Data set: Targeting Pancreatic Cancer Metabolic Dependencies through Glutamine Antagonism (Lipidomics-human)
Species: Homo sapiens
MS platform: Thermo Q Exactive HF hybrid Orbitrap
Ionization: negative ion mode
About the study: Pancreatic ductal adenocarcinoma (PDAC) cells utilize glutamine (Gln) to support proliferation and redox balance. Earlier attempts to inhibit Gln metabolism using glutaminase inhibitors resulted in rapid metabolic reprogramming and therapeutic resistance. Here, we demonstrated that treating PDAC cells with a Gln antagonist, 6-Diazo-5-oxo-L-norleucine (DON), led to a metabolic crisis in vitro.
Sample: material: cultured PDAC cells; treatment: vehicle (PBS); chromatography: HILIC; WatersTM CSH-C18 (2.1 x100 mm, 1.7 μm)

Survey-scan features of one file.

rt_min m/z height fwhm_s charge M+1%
25.96 91.0366 2.6e4 21 - -
25.96 458.7445 2.5e4 33 1 25
25.96 236.7961 2.2e4 11 - -
25.96 121.5258 2.1e4 5 - -
25.96 76.9812 1.9e4 12 - -
25.98 125.8985 3.0e4 16 - -
26.03 90.9541 7.7e4 17 - -
26.03 90.9854 6.4e4 11 - -
26.03 94.9624 3.1e4 26 - -
26.03 91.0049 2.5e4 11 - -
26.05 121.5014 1.9e4 15 - -
26.08 94.9962 5.2e4 21 - -
26.08 95.0085 2.1e4 22 - -
26.08 121.4807 1.9e4 6 - -
26.10 121.5243 2.5e4 10 - -
26.10 376.7991 2.4e4 43 - -
26.10 77.7497 2.1e4 21 - -
26.14 90.9547 8.9e4 19 - -
26.21 96.9760 4.5e4 14 - -
26.21 272.8636 4.0e4 36 - -
26.21 168.9597 2.0e4 19 - -
26.24 93.0175 2.2e4 55 - -
26.26 114.9365 1.0e5 7 - -
26.26 278.8803 2.2e4 21 - -
26.33 154.9583 2.2e4 15 - -
26.38 112.9843 1.9e4 82 - -
26.40 172.9571 4.6e4 73 - -
26.40 121.5248 2.0e4 13 - -
26.42 168.9602 3.2e4 17 - -
26.45 154.9586 2.6e4 18 - -
26.45 121.4808 2.0e4 14 - -
26.47 90.9544 9.0e4 11 - -
26.47 91.0051 2.4e4 6 - -
26.47 94.9749 2.1e4 18 - -
26.47 121.5245 2.1e4 14 - -
26.49 118.0077 3.1e4 179 - -
26.51 90.9860 9.0e4 15 - -
26.51 121.4792 2.0e4 7 - -
26.51 112.9846 1.9e4 8 - -
26.54 125.8987 3.1e4 25 - -
